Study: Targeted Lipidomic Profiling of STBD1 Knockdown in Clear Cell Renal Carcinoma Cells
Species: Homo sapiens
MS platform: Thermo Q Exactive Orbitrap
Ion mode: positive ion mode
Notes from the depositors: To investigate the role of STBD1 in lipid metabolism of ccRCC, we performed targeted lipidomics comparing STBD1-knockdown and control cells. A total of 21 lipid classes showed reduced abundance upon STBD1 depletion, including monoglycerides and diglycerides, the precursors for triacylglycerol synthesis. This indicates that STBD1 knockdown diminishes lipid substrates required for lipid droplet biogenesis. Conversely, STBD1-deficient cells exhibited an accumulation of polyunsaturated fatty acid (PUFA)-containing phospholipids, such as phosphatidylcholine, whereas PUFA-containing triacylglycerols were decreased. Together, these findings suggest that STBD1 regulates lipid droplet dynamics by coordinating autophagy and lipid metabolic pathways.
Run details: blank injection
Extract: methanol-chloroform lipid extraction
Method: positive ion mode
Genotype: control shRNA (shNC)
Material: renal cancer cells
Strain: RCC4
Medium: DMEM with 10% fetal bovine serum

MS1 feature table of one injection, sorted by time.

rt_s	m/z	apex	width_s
765	1242.0829	9.6e4	6
765	721.5959	8.0e4	10
765	896.6377	6.8e4	18
765	933.4385	6.7e4	6
765	828.6848	3.7e4	16
765	498.9012	3.3e4	21
765	784.6215	3.0e4	15
765	536.1660	2.7e4	54
765	725.3701	2.5e4	8
767	671.5592	1.9e5	10
767	640.5877	4.0e4	11
767	713.5311	3.7e4	10
767	727.3680	2.7e4	6
767	701.4105	2.5e4	36
767	257.1382	1.7e4	54
768	661.5173	2.1e5	8
768	838.6860	1.3e5	13
768	658.6117	6.4e4	7
768	636.6300	4.4e4	7
768	687.5355	3.1e4	10
770	870.6957	1.9e5	21
770	905.6708	5.3e4	13
770	848.6939	5.0e4	10
770	892.6781	3.1e4	16
770	818.6656	2.9e4	15
772	772.2753	6.8e4	7
772	773.2756	6.2e4	7
772	866.6617	2.1e4	23
773	822.6781	1.4e5	10
773	800.6982	6.1e4	8
773	655.6874	3.9e4	7
773	973.6574	2.2e4	13
777	844.6803	1.7e5	21
777	647.6460	3.4e4	6
777	522.5614	2.1e4	15
778	686.5851	3.9e5	8
778	860.6958	3.9e5	6
778	976.7667	2.4e5	8
778	1318.2353	2.3e5	6
778	998.7483	1.8e5	8
778	749.7499	1.6e5	6
778	692.6668	1.5e5	6
778	735.7339	1.1e5	6
778	706.6825	9.2e4	8
778	654.6161	7.9e4	6
778	839.7199	7.5e4	6
778	820.7027	5.6e4	6
778	821.7070	5.0e4	6
778	896.7104	4.7e4	29
778	352.2461	3.6e4	16
778	546.4010	2.3e4	20
778	242.1205	2.1e4	18
778	344.3160	2.0e4	25
780	828.6486	1.7e5	10
780	872.6118	3.7e4	8
780	234.1852	2.4e4	29
780	557.4462	1.8e4	37
780	218.1539	1.7e4	36
781	660.5694	1.0e5	6
781	473.2652	5.5e4	16
781	723.7336	5.5e4	6
781	281.2475	4.8e4	36
781	705.6010	4.3e4	10
781	460.2695	2.8e4	13
781	298.2742	2.5e4	36
781	358.3679	2.5e4	15
781	863.8771	2.3e4	15
781	264.2685	2.1e4	8
781	363.3106	2.1e4	39
781	211.1692	2.1e4	32
781	232.1156	2.0e4	44
781	248.1644	2.0e4	29
781	1106.6319	2.0e4	6
781	485.4680	1.9e4	15
781	571.5513	1.9e4	46
781	357.2272	1.9e4	83
781	719.7413	1.8e4	13
783	789.8041	3.9e5	166
783	650.6410	3.8e5	11
783	902.6674	2.5e5	6
783	1647.3744	2.2e5	6
783	892.6388	1.6e5	6
783	311.2217	5.9e4	74
783	679.7193	5.8e4	20
783	1038.6416	5.7e4	6
783	897.6515	5.2e4	8
783	459.2493	5.0e4	11
783	919.6583	4.7e4	6
783	745.7658	4.1e4	10
783	396.4087	4.0e4	18
783	954.6348	3.0e4	6
783	1028.6123	3.0e4	6
783	442.4004	2.9e4	8
783	279.0933	2.7e4	34
783	385.3498	2.6e4	33
783	503.3204	2.5e4	15
783	313.2009	2.4e4	34
783	241.1433	2.3e4	37
783	372.3473	2.2e4	15
783	681.4840	2.1e4	18
783	261.2214	2.0e4	110
783	474.3794	1.8e4	28
783	265.2525	1.8e4	34
783	325.2374	1.8e4	18
785	802.6331	2.4e5	10
785	824.6153	7.1e4	8
785	696.6275	6.4e4	8
785	228.2322	2.9e4	38
785	233.1536	2.2e4	55
786	846.5958	3.8e4	8
790	807.5424	9.0e4	8
790	686.5847	8.7e4	7
790	422.3034	3.1e4	148
791	250.1777	6.4e4	298
791	399.3085	3.1e4	72
791	414.2698	3.1e4	59
791	497.4243	3.0e4	21
791	556.8604	3.0e4	18
791	272.2583	2.4e4	36
791	206.8940	2.3e4	16
791	843.7332	2.3e4	11
791	225.2211	2.2e4	19
791	614.4093	1.7e4	19
793	817.7163	1.9e5	13
793	395.4056	1.8e5	123
793	905.2640	1.5e5	6
793	907.3326	6.9e4	6
793	226.8109	4.6e4	6
793	226.5617	4.5e4	6
793	246.2424	4.3e4	6
793	265.0033	3.6e4	8
793	356.9095	3.6e4	65
793	295.9565	3.4e4	25
793	355.2478	3.1e4	13
793	312.2531	2.7e4	29
793	279.1954	2.7e4	29
793	249.2212	2.7e4	16
793	336.8518	2.7e4	11
793	241.2218	2.6e4	43
793	232.9076	2.5e4	10
793	391.3418	2.4e4	20
793	712.4892	2.1e4	59
793	287.2409	2.1e4	26
793	222.1488	2.0e4	25
793	437.8756	2.0e4	48
793	296.2302	1.9e4	42
793	296.2581	1.8e4	20
793	202.1074	1.7e4	46
793	328.3211	1.7e4	20
793	634.8764	1.6e4	13
794	834.7184	4.9e4	10
794	641.6717	3.9e4	6
794	812.7895	3.7e4	156
794	272.9442	3.2e4	13
794	294.9390	2.8e4	18
794	546.8316	2.3e4	25
794	327.2167	2.2e4	66
794	299.1851	2.2e4	31
794	206.1540	1.9e4	77
794	343.2115	1.9e4	21
794	686.5555	1.9e4	56
794	229.1072	1.9e4	64
794	404.8396	1.8e4	13
796	839.6721	3.0e4	10
799	862.7118	1.2e5	7
799	840.7328	5.3e4	7
801	688.6013	7.4e4	6
803	848.6952	5.3e4	6
803	863.8775	2.1e4	35
803	828.6850	1.7e4	23
804	852.6703	8.2e4	7
804	904.6832	5.6e4	7
804	894.6554	4.6e4	7
806	932.7542	2.2e4	7
808	536.5775	1.5e5	7
808	684.6279	1.4e5	9
808	662.6458	5.0e4	7
808	644.6352	5.0e4	7
808	676.6615	1.9e4	10
809	691.7448	1.1e5	9
809	807.5431	5.3e4	9
809	690.6383	3.7e4	7
811	829.6897	3.0e4	8
811	815.7021	2.8e4	20
813	636.6303	1.8e5	7
813	848.6965	1.6e5	7
813	618.6196	1.5e5	9
813	826.7147	5.8e4	7
813	808.7039	3.0e4	7
814	816.6491	2.2e4	12
816	786.6388	2.7e4	10
816	1002.7831	2.6e4	7
816	1024.7647	2.4e4	7
818	494.5305	6.3e4	7
821	536.5775	1.1e5	7
821	621.5230	2.0e4	11
823	605.5489	3.9e5	7
823	437.1940	1.2e5	84
823	1231.1235	6.7e4	7
823	830.6996	3.4e4	33
